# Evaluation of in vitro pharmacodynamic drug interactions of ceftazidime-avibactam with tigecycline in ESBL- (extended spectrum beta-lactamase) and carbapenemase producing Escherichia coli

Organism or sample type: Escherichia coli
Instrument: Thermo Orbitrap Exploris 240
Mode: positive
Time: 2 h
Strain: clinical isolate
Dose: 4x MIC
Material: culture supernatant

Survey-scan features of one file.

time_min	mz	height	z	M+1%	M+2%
11.99	156.0733	1.4e6	-	-	-
12.00	331.2338	1.0e6	1	18	-
12.00	498.3032	8.4e5	1	22	-
12.00	204.0977	5.9e5	-	-	-
12.02	246.1718	1.6e6	-	-	-
12.02	246.1698	1.1e6	-	-	-
12.02	469.2765	1.0e6	1	35	-
12.02	414.2709	8.4e5	1	27	-
12.02	106.0498	6.9e5	-	-	-
12.03	189.1597	7.1e6	1	9	-
12.03	84.0791	1.1e6	-	-	-
12.03	84.0801	7.6e5	-	-	-
12.05	491.3549	6.2e6	1	22	-
12.05	362.1556	5.7e6	1	13	-
12.05	118.0861	4.5e6	-	-	-
12.05	247.1786	4.2e6	1	6	-
12.05	643.3401	1.9e6	-	-	-
12.05	129.1021	1.7e6	1	11	-
12.05	84.0807	1.3e6	-	-	-
12.05	61.5457	8.0e5	-	-	-
12.05	228.1706	7.9e5	-	-	-
12.06	90.0548	3.5e6	-	-	-
12.06	544.2740	5.8e5	-	-	-
12.09	423.2236	1.3e6	1	22	-
12.09	479.2245	9.1e5	1	27	-
12.11	90.0549	3.3e6	-	-	-
12.11	341.2181	2.0e6	1	21	-
12.13	110.0712	2.6e6	-	-	-
12.13	259.0923	1.9e6	1	11	-
12.13	182.0923	9.3e5	-	-	-
12.13	187.0712	9.0e5	-	-	-
12.14	226.0821	4.7e6	1	9	-
12.14	120.0806	1.3e6	-	-	-
12.17	303.2024	5.7e6	1	14	-
12.17	136.5894	8.6e5	-	-	-
12.17	407.6974	6.4e5	2	41	-
12.17	267.1087	5.9e5	-	-	-
12.19	86.0963	4.7e6	-	-	-
12.19	404.2025	1.7e6	-	-	-
12.19	316.1864	7.7e5	1	18	-
12.20	558.2512	8.8e5	1	30	-
12.20	528.2884	6.9e5	1	22	-
12.20	586.3185	6.9e5	1	27	-
12.22	317.2180	4.2e6	1	14	-
12.22	449.1875	1.1e6	1	16	-
12.22	424.1826	9.9e5	1	22	-
12.23	86.0963	4.6e6	-	-	-
12.23	436.2080	2.7e6	2	38	-
12.23	373.1715	1.4e6	1	17	-
12.23	497.2591	1.0e6	1	20	-
12.23	328.1852	9.2e5	2	33	-
12.25	118.0861	4.2e6	-	-	-
12.25	90.0548	3.9e6	-	-	-
12.27	446.2607	1.2e6	-	-	-
12.28	274.2507	8.4e5	-	-	-
12.28	257.0745	6.3e5	-	-	-
12.30	400.2301	3.7e6	1	19	-
12.30	72.0806	3.1e6	-	-	-
12.30	217.0818	1.8e6	1	11	-
12.30	72.0794	1.3e6	-	-	-
12.31	547.3669	4.7e6	1	23	-
12.31	68.5472	9.8e5	-	-	-
12.31	234.1085	8.4e5	-	-	-
12.31	296.1687	8.2e5	-	-	-
12.31	361.2192	5.8e5	-	-	-
12.33	86.0963	4.9e6	-	-	-
12.33	150.0582	3.9e6	-	-	-
12.36	322.1870	5.8e6	1	17	-
12.36	90.0548	3.8e6	-	-	-
12.36	193.0818	2.3e6	1	8	6
12.36	74.0599	1.1e6	-	-	-
12.37	407.2286	4.8e6	1	22	4
12.37	695.3405	2.3e6	2	74	-
12.37	421.1860	1.1e6	-	-	-
12.37	561.7799	1.0e6	-	-	-
12.37	359.1709	6.3e5	2	29	-
12.39	365.1850	1.4e6	1	16	-
12.39	170.0923	7.9e5	-	-	-
12.39	442.2405	5.9e5	-	-	-
12.40	150.0582	3.2e6	-	-	-
12.40	306.1292	7.0e5	-	-	-
12.40	343.2085	6.9e5	-	-	-
12.42	267.1337	7.0e6	1	13	-
12.42	460.3126	3.4e6	1	21	4
12.42	133.5841	1.4e6	-	-	-
12.42	767.4032	8.3e5	1	38	-
12.42	384.2057	7.7e5	2	46	-
12.42	332.1449	6.7e5	-	-	-
12.42	388.2301	5.9e5	-	-	-
12.42	345.2243	5.9e5	-	-	-
12.44	176.0552	4.3e6	1	10	-
12.44	299.0846	9.0e5	-	-	-
12.45	362.1554	4.5e6	1	18	-
12.45	241.0818	1.5e6	1	14	-
12.45	88.0391	1.2e6	-	-	-
12.45	553.1982	1.0e6	-	-	-
12.45	542.2564	1.0e6	-	-	-
12.47	497.2587	1.8e6	2	51	-
12.47	267.1580	8.5e5	-	-	-
12.47	525.7695	8.2e5	-	-	-
12.47	226.1548	8.0e5	-	-	-
12.47	339.1788	5.9e5	-	-	-
12.48	278.6634	2.5e6	2	23	-
12.48	161.1283	1.0e6	1	10	-
12.48	415.2186	7.4e5	1	17	-
12.48	429.2452	6.9e5	-	-	-
12.50	118.0861	3.8e6	-	-	-
12.50	227.1137	2.1e6	1	12	5
12.50	431.1881	1.0e6	1	23	-
12.50	432.1721	6.7e5	-	-	-
12.50	556.3194	6.6e5	1	19	-
12.51	70.0650	4.1e6	-	-	-
12.51	294.1809	3.6e6	1	13	-
12.51	137.0910	2.1e6	-	-	-
12.51	273.1686	1.9e6	-	-	-
12.51	195.1232	7.0e5	-	-	-
12.51	239.1137	6.0e5	-	-	-
12.53	175.1188	4.3e6	1	5	-
12.53	378.1504	2.4e6	1	24	-
12.53	355.1244	6.1e5	-	-	-
12.54	191.0661	2.0e6	-	-	-
12.54	562.2777	1.4e6	2	51	-
12.54	84.0806	6.8e5	-	-	-
12.54	272.1638	6.0e5	-	-	-
12.56	90.0548	3.5e6	-	-	-
12.56	247.1785	2.2e6	1	6	6
12.56	72.0794	1.0e6	-	-	-
12.56	147.1127	7.7e5	-	-	-
12.56	382.1719	6.6e5	-	-	-
12.57	217.0818	6.9e6	1	10	-
12.57	235.0924	3.7e6	1	10	-
12.57	228.1705	3.0e6	1	12	-
12.57	72.0807	2.8e6	-	-	-
12.57	192.0865	2.6e6	-	-	-
12.57	517.7722	2.3e6	2	57	-
12.57	403.2296	1.0e6	1	19	-
12.59	404.2025	4.1e6	1	20	-
12.59	118.0861	3.9e6	-	-	-
12.59	246.1876	1.4e6	-	-	-
12.59	348.1399	1.2e6	1	15	-
12.59	360.1399	7.8e5	-	-	-
12.59	129.1021	7.7e5	-	-	-
12.59	106.0497	6.6e5	-	-	-
12.61	90.0548	3.6e6	-	-	-
12.61	303.2023	9.8e5	-	-	-
12.62	547.2605	9.1e5	1	21	-
12.64	372.2239	2.9e6	1	16	-
12.64	373.1715	7.5e5	1	20	-
12.65	74.0599	1.1e6	-	-	-
12.67	192.0865	4.0e6	1	8	-
12.67	334.1796	1.6e6	1	9	-
12.67	386.2397	7.8e5	1	20	-
12.67	198.0760	6.8e5	-	-	-
12.67	415.2114	6.1e5	2	47	-
12.68	532.2670	1.0e6	2	46	-
12.68	245.1132	6.5e5	1	17	-
12.70	314.1708	1.3e6	1	20	-
12.70	157.1083	9.0e5	-	-	-
12.70	384.1764	6.3e5	1	26	-
12.71	425.2617	3.3e6	1	18	-
12.71	395.2036	1.6e6	1	17	-
12.71	727.8881	8.2e5	2	76	-
12.71	325.1391	8.1e5	-	-	-
12.71	483.2433	7.9e5	2	58	-
12.71	519.2594	7.8e5	2	43	-
12.71	456.7244	6.8e5	2	53	-
12.71	334.6817	5.9e5	-	-	-
12.73	171.1491	7.6e5	-	-	-
12.73	270.1810	6.8e5	1	14	-
12.73	247.1398	6.8e5	-	-	-
12.74	188.1756	4.9e6	1	11	-
12.74	386.1321	1.3e6	1	15	-
12.74	347.2286	8.4e5	1	21	-
12.76	411.2236	5.4e6	1	19	3
12.76	245.0766	1.2e6	-	-	-
12.76	329.1929	6.6e5	-	-	-
12.77	226.1549	5.5e6	1	11	-
12.77	70.0638	1.8e6	-	-	-
12.77	227.1389	6.9e5	-	-	-
12.79	245.1629	3.2e6	1	7	8
12.79	407.1957	2.3e6	1	21	5
12.79	506.2452	1.3e6	1	24	-
12.79	122.5863	1.3e6	-	-	-
12.79	487.3235	7.7e5	-	-	-
12.81	235.0925	1.6e6	1	11	-
12.81	415.2187	1.3e6	1	22	-
12.81	303.1120	7.8e5	-	-	-
12.81	129.1021	6.1e5	-	-	-
12.82	90.0548	3.6e6	-	-	-
12.82	421.1862	2.3e6	1	13	-
12.82	271.1035	7.2e5	-	-	-
12.82	262.1395	7.2e5	1	21	-
12.84	267.1087	1.3e6	1	12	-
12.84	532.2832	9.0e5	-	-	-
12.84	406.2064	6.0e5	2	25	-
12.85	367.1975	1.5e6	1	21	-
12.85	590.7884	6.2e5	2	53	-
12.85	393.1801	6.1e5	1	19	-
12.87	212.0665	7.0e5	-	-	-
12.88	118.0861	3.8e6	-	-	-
